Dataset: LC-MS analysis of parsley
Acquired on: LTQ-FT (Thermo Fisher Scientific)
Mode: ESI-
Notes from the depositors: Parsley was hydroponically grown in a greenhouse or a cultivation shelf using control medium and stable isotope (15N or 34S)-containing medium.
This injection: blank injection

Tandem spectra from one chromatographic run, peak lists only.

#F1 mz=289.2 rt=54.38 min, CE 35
HIGH, > 25 %: [271.3]
MID, 5–25 %: [253.2]
LOW, ≤ 5 %: [174.9	227.2	245.1	255.2	261.2	261.9	272.1]

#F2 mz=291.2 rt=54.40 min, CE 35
HIGH, > 25 %: [229.2	273.2]
MID, 5–25 %: [213.2	255.2]
LOW, ≤ 5 %: [194.9	245.1	263.5	271.0]

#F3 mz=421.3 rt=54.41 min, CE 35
HIGH, > 25 %: [357.3	375.1	377.3	385.3	386.1	403.0]
MID, 5–25 %: [141.4	321.1	325.0	339.4	378.1	392.7	405.4	406.5]

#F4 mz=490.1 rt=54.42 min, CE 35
HIGH, > 25 %: [454.3]
MID, 5–25 %: [444.0	452.2	468.1	471.4]
LOW, ≤ 5 %: [191.8	200.9	360.1	374.0	400.4	442.7	446.2	455.7	481.3]

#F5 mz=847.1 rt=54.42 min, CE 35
HIGH, > 25 %: [463.2	755.2	778.9	825.3	828.9]
MID, 5–25 %: [270.1	370.9	594.8	772.5]

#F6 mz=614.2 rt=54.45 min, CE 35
HIGH, > 25 %: [363.0	517.7	523.7	552.7	568.4	570.3	572.8	576.8	577.8	585.5	594.3	595.9	604.4	606.9]

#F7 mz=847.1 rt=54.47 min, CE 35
HIGH, > 25 %: [596.1	718.3	766.8	785.8	790.6	801.9	803.9	809.3	827.9	829.3	838.8]
MID, 5–25 %: [678.6]

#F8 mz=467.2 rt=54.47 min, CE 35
HIGH, > 25 %: [378.9	420.9	422.9	424.0	436.9	448.7	449.5	458.5]
MID, 5–25 %: [202.8	317.4	331.0	371.4	375.0	404.1]

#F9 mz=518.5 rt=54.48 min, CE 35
HIGH, > 25 %: [472.8	482.2	500.1]
MID, 5–25 %: [427.9	428.7	430.0	446.5	447.3	467.7	474.1	475.2	481.0	491.9	499.5]

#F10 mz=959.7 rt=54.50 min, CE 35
HIGH, > 25 %: [690.1	885.4	887.8	892.3	897.7	904.0	942.1]

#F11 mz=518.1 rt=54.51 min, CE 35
HIGH, > 25 %: [316.4	446.3	474.1	482.2	498.4	500.0	501.1]
MID, 5–25 %: [342.1	375.5	417.4	455.1	467.5	472.1	491.2]

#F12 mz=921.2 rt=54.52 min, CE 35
HIGH, > 25 %: [828.7	835.4	856.8	870.1	912.0]
MID, 5–25 %: [674.9	857.7	875.9]

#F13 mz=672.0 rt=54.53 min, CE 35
HIGH, > 25 %: [575.4	603.6	628.4	635.3	636.3	639.9	653.6	661.8]
MID, 5–25 %: [276.8	537.9	572.0	579.8	615.9	626.9]

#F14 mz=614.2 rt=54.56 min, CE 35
HIGH, > 25 %: [553.6	558.4	568.0	570.5	576.3	578.2	591.1	596.2	611.5	613.8]
MID, 5–25 %: [518.1	545.9	587.8	594.8]

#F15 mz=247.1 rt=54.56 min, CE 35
HIGH, > 25 %: [229.1]

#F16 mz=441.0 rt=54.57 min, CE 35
HIGH, > 25 %: [293.3	312.6	331.2	394.7	397.1	423.2]
MID, 5–25 %: [220.9	294.9	328.9	360.2	368.3	395.3	404.0	424.0]

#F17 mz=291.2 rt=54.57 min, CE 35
HIGH, > 25 %: [273.1]
MID, 5–25 %: [213.2	229.1	255.2]
LOW, ≤ 5 %: [231.1	246.9	257.1]

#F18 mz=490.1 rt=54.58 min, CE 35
HIGH, > 25 %: [454.2]
MID, 5–25 %: [429.1	443.5	452.3	472.1	481.8]
LOW, ≤ 5 %: [346.7	378.0	395.1	399.4	418.2	444.5	469.8	473.0]

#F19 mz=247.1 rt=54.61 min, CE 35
HIGH, > 25 %: [229.1]
LOW, ≤ 5 %: [203.1	231.1]

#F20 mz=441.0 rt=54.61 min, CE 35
HIGH, > 25 %: [269.7	293.1	325.3	331.1	344.9	383.1	395.0	396.0	422.3	423.4	441.1]
MID, 5–25 %: [270.9	411.5	432.0]

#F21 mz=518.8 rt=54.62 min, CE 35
HIGH, > 25 %: [427.6	446.3	472.2	473.4	482.3	483.1]
MID, 5–25 %: [337.1	373.2	450.9	475.5	481.6	494.6	504.2	516.9]

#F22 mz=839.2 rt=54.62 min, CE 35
HIGH, > 25 %: [738.9	775.7	784.9	792.6	798.4	803.9]
MID, 5–25 %: [771.1	821.0]

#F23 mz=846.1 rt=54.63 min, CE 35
HIGH, > 25 %: [541.4	761.4	802.3	803.9	827.7	828.7	835.0]
MID, 5–25 %: [544.4]

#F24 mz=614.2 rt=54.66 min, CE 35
HIGH, > 25 %: [304.2	502.9	517.8	544.6	554.5	578.9	595.9	596.7]
MID, 5–25 %: [209.1	412.4	438.5	567.3	571.4	597.8]

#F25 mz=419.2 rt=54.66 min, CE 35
HIGH, > 25 %: [355.3	373.3	401.2]
MID, 5–25 %: [321.1	344.8	356.1	375.1	376.0	381.1	382.1	383.4	392.5	400.2	402.1]

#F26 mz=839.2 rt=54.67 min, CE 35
HIGH, > 25 %: [793.5	795.3]
MID, 5–25 %: [694.8	753.9	756.9	822.0]

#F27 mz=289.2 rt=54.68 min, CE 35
HIGH, > 25 %: [271.2]
MID, 5–25 %: [253.2]
LOW, ≤ 5 %: [174.9	193.1	227.1]

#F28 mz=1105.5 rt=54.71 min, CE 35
HIGH, > 25 %: [1039.0	1047.5	1058.9	1077.9	1087.5]

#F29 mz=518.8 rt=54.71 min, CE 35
HIGH, > 25 %: [456.5	472.1	473.0	482.3	483.2	500.2]
MID, 5–25 %: [284.9	447.0	455.3	474.2	475.5	481.7	485.7	501.2]

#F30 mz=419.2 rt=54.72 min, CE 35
HIGH, > 25 %: [355.3	373.1	402.1]
MID, 5–25 %: [321.4	337.5	359.2	365.4	374.9	384.4	388.7	397.5	401.1	409.0]
LOW, ≤ 5 %: [288.8]

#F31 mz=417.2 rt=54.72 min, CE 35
HIGH, > 25 %: [353.3	371.2	399.4]
MID, 5–25 %: [203.0	205.4	303.3	305.4	317.2	325.2	335.2	373.3	381.3	400.2	409.4]

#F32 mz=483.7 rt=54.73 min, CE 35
HIGH, > 25 %: [437.2	448.2	465.6]
MID, 5–25 %: [249.1	312.1	335.8	388.2	415.1	422.2	447.2	460.3	461.7	467.0	475.1]

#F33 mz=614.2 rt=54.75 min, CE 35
HIGH, > 25 %: [460.2	540.1	545.2	567.3	568.7	569.4	570.1	571.1	597.0	605.1]
MID, 5–25 %: [488.2	511.3	546.4	567.9]

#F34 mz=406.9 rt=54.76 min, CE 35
HIGH, > 25 %: [311.0	360.3	389.0]
MID, 5–25 %: [293.0	315.1	362.6	370.1	371.2]
LOW, ≤ 5 %: [332.4	342.3	348.5	358.6]

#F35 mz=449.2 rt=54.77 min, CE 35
HIGH, > 25 %: [402.2	403.2	404.0	431.0	431.9	439.4]
MID, 5–25 %: [287.3	355.4	381.1	387.2	389.1	413.3	433.2	449.4]

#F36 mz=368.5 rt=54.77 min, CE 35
HIGH, > 25 %: [184.3	272.1	307.4	309.3	322.0	324.2	325.3	332.3	338.4	350.6	351.5	353.0	359.0]
MID, 5–25 %: [263.7]

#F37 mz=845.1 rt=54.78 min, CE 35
HIGH, > 25 %: [748.9	776.7	818.9	827.0]
MID, 5–25 %: [798.3]

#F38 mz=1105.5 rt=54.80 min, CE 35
HIGH, > 25 %: [1039.6	1045.1	1083.0	1086.0]
MID, 5–25 %: [1091.0	1093.0]
LOW, ≤ 5 %: [1087.4]

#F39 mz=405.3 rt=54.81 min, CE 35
HIGH, > 25 %: [341.2	359.4	387.1]
MID, 5–25 %: [305.1	309.0	369.4]
LOW, ≤ 5 %: [300.6	331.0	361.9	368.4	370.2	378.0	382.5	392.1]

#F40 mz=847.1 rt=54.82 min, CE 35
HIGH, > 25 %: [800.8	828.5]
MID, 5–25 %: [820.8	829.9	830.8	832.6	846.9]

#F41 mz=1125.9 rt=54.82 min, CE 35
HIGH, > 25 %: [1012.8	1082.7	1089.5]

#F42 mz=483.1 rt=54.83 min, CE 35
HIGH, > 25 %: [436.1	436.9	465.9]
MID, 5–25 %: [205.2	227.1	392.4	437.6	442.0	443.9	454.1	464.4	465.2	475.1	483.0]

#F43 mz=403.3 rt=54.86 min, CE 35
HIGH, > 25 %: [339.4	357.2	385.2]
MID, 5–25 %: [307.2	335.3	345.0	359.1	366.2	367.4	386.0]
LOW, ≤ 5 %: [205.2	275.3	309.3	343.5]

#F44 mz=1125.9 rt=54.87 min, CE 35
HIGH, > 25 %: [1045.1	1088.0	1092.5]
MID, 5–25 %: [1087.0]

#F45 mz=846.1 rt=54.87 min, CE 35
HIGH, > 25 %: [434.4	649.4	809.4	838.3]
MID, 5–25 %: [808.3	810.4	837.2]

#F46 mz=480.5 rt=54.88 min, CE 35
HIGH, > 25 %: [417.2	434.0	462.7]
MID, 5–25 %: [245.0	289.1	339.0	384.3	385.1	418.8	435.6	443.9	444.6	461.6	470.9]

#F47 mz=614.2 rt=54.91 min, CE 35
HIGH, > 25 %: [517.8	531.0	567.8	577.7	593.5	595.7	596.6]
MID, 5–25 %: [392.3	538.9	540.3	546.0	568.5	579.8	604.3]

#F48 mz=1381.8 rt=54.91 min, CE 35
HIGH, > 25 %: [1381.2]

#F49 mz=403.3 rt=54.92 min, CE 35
HIGH, > 25 %: [306.9	311.0	339.3	357.2	385.1]
MID, 5–25 %: [324.0	335.3	359.1	367.8	374.6	375.2	386.1	393.3	403.1]

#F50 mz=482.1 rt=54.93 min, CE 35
HIGH, > 25 %: [340.4	386.4	392.0	415.1	436.0	437.9	439.0	446.3	455.1	460.7	463.3	464.1]
MID, 5–25 %: [268.9	354.8]

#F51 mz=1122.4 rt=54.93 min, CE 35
HIGH, > 25 %: [1073.9	1075.9	1077.7	1100.5]

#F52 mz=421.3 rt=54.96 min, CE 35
HIGH, > 25 %: [337.2	357.3	360.4	374.6	375.2	377.3	386.1	403.0]
MID, 5–25 %: [271.2	343.3	349.8	378.2	405.2	412.4]

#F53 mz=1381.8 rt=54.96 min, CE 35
HIGH, > 25 %: [841.7	1336.3]

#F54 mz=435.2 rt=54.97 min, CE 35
HIGH, > 25 %: [389.3	400.3	416.9	417.8]
MID, 5–25 %: [277.3	337.4	339.3	349.3	389.9	391.3	397.2	399.3	415.1	418.9]

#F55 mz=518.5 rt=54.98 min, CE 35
HIGH, > 25 %: [482.2	491.7	495.8	500.1	500.8]
MID, 5–25 %: [377.3	449.1	450.0	453.8	455.4	456.2	472.4	480.0	483.4]

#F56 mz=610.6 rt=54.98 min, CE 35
HIGH, > 25 %: [563.8	566.8	587.6	591.9	592.7	608.0	610.8]
MID, 5–25 %: [406.2	490.4	539.7	547.5	572.0	596.9	600.5]

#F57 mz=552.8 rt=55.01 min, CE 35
HIGH, > 25 %: [220.2	221.9	331.2	347.2	453.3	454.8	456.2	462.0	506.4	507.1	514.3	515.4	533.2	535.0]

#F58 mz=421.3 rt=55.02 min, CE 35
HIGH, > 25 %: [374.6	375.3	386.0	402.9]
MID, 5–25 %: [305.4	317.2	339.1	357.5	367.2	372.9	377.1	377.9	384.1	385.2]

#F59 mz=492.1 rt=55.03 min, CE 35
HIGH, > 25 %: [445.5	454.3	455.5	456.3]
MID, 5–25 %: [396.2	406.6	407.3	427.3	429.3	446.5	473.7]
LOW, ≤ 5 %: [390.1	423.4	470.3]

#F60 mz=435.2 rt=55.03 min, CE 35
HIGH, > 25 %: [389.2	400.0	417.0]
MID, 5–25 %: [289.1	299.3	305.3	341.1	353.4	361.1	371.2	381.0	397.9	399.0	418.4]

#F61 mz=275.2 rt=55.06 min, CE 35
HIGH, > 25 %: [257.2]
MID, 5–25 %: [231.1]

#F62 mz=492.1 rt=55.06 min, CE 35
HIGH, > 25 %: [445.5	454.3	455.2	456.3]
MID, 5–25 %: [407.1	446.3	449.1	474.2	483.9]
LOW, ≤ 5 %: [403.6	413.7	448.1	469.2	475.1]

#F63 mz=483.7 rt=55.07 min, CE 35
HIGH, > 25 %: [180.2	387.1	387.8	419.5	437.3	439.5	440.5	447.0	448.3	465.2]
MID, 5–25 %: [312.9	381.2	408.6	466.1]

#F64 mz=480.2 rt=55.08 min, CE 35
HIGH, > 25 %: [433.7	434.7	443.7	456.6	461.9	463.0]
MID, 5–25 %: [338.0	365.0	395.4	406.0	409.3	418.3	420.2	470.4]

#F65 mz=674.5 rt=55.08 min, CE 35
HIGH, > 25 %: [524.0	638.1	656.3	660.9]
MID, 5–25 %: [436.1	527.5	537.9	586.5	625.9	628.6	631.1	649.0	671.3]
LOW, ≤ 5 %: [646.7]

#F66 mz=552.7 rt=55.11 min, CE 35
HIGH, > 25 %: [457.4	506.6	514.6	534.6	535.4	552.7]
MID, 5–25 %: [202.1	203.6	313.3	365.8	456.4	468.9	484.2	485.2]

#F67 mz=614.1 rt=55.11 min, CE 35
HIGH, > 25 %: [333.1	400.0	456.3	568.0	570.0	577.6	595.7	596.5	599.9	605.8]
MID, 5–25 %: [397.6	399.0	569.2	578.4]

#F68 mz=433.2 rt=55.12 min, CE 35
HIGH, > 25 %: [369.2	387.1	388.0	424.8]
MID, 5–25 %: [285.2	287.2	291.0	337.2	349.2	351.1	365.3	390.0	415.1	416.1]

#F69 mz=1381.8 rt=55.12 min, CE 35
HIGH, > 25 %: [1339.5]

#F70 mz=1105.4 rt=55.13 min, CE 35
HIGH, > 25 %: [794.1	971.7	1030.5	1063.2]
MID, 5–25 %: [1049.6]

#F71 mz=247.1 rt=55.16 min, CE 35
HIGH, > 25 %: [229.1]
LOW, ≤ 5 %: [231.1]

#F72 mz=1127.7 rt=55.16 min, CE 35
HIGH, > 25 %: [739.2	889.5	1060.1	1090.9]

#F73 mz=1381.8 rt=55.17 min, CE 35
HIGH, > 25 %: [1372.8]

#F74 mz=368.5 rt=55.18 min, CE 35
HIGH, > 25 %: [322.0	323.2	324.7	332.2	340.0	350.4	351.1]
MID, 5–25 %: [258.0	299.9	302.5	308.0	329.9	333.3	337.7]

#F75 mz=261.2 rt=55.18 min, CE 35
HIGH, > 25 %: [243.1]
LOW, ≤ 5 %: [245.2]

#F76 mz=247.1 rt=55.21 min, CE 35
HIGH, > 25 %: [229.2]
LOW, ≤ 5 %: [231.0]

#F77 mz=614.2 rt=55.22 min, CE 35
HIGH, > 25 %: [460.2	480.8	568.1	570.3	605.0]
MID, 5–25 %: [293.2	303.9	481.4	568.8	578.0	585.1	592.7	596.2	601.5]

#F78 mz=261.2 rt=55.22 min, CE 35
HIGH, > 25 %: [243.2]
MID, 5–25 %: [245.2]

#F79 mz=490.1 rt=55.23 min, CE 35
HIGH, > 25 %: [454.2]
MID, 5–25 %: [336.1	418.3	443.3	447.1	472.2]
LOW, ≤ 5 %: [299.5	401.4	421.9	422.9	429.4	452.2	467.1	480.7]

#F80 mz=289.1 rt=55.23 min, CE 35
HIGH, > 25 %: [271.2]
MID, 5–25 %: [253.2]

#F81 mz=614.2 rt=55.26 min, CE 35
HIGH, > 25 %: [183.0	389.4	526.3	548.9	566.8	568.1	570.6	571.3	577.7	593.6	596.0	597.0	604.9]
MID, 5–25 %: [472.9]

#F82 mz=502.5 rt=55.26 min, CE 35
HIGH, > 25 %: [455.9	466.2	483.6	484.8]
MID, 5–25 %: [315.1	357.4	373.1	403.0	414.8	424.9	435.2	446.4	457.1	472.6]

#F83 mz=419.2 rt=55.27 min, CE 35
HIGH, > 25 %: [355.3	373.1]
MID, 5–25 %: [189.3	301.3	375.1	382.7	383.3	384.2	400.9	401.6]
LOW, ≤ 5 %: [162.8	205.2	311.3	381.1]

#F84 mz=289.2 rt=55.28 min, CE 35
HIGH, > 25 %: [271.2]
MID, 5–25 %: [253.2]
LOW, ≤ 5 %: [227.2	255.2]

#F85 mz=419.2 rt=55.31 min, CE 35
HIGH, > 25 %: [355.4	373.1]
MID, 5–25 %: [186.0	233.3	253.0	313.5	319.4	340.9	375.3	382.8	384.1	389.9	401.0	403.2]

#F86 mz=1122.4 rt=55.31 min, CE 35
HIGH, > 25 %: [866.1	1067.7	1122.0]

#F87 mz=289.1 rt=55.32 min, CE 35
HIGH, > 25 %: [271.2]
MID, 5–25 %: [253.3]
LOW, ≤ 5 %: [255.1	273.4]

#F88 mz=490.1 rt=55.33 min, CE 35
HIGH, > 25 %: [454.3]
MID, 5–25 %: [443.2	444.0	472.0]
LOW, ≤ 5 %: [190.1	395.2	446.1	452.0	452.8	467.5	473.4	480.8]

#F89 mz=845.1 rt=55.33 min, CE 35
HIGH, > 25 %: [633.3	641.9	765.9	774.0	826.9	844.9]
MID, 5–25 %: [723.0	781.3	789.0	799.4]

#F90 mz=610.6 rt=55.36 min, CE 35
HIGH, > 25 %: [364.3	408.5	514.3	546.3	563.9	564.8	565.7	580.0	591.9	593.1]
MID, 5–25 %: [229.0	461.0	573.8	590.9]

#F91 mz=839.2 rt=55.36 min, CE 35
HIGH, > 25 %: [731.2	736.1	755.7	763.0	793.4	802.9	819.4]
MID, 5–25 %: [641.2	820.4	821.7]
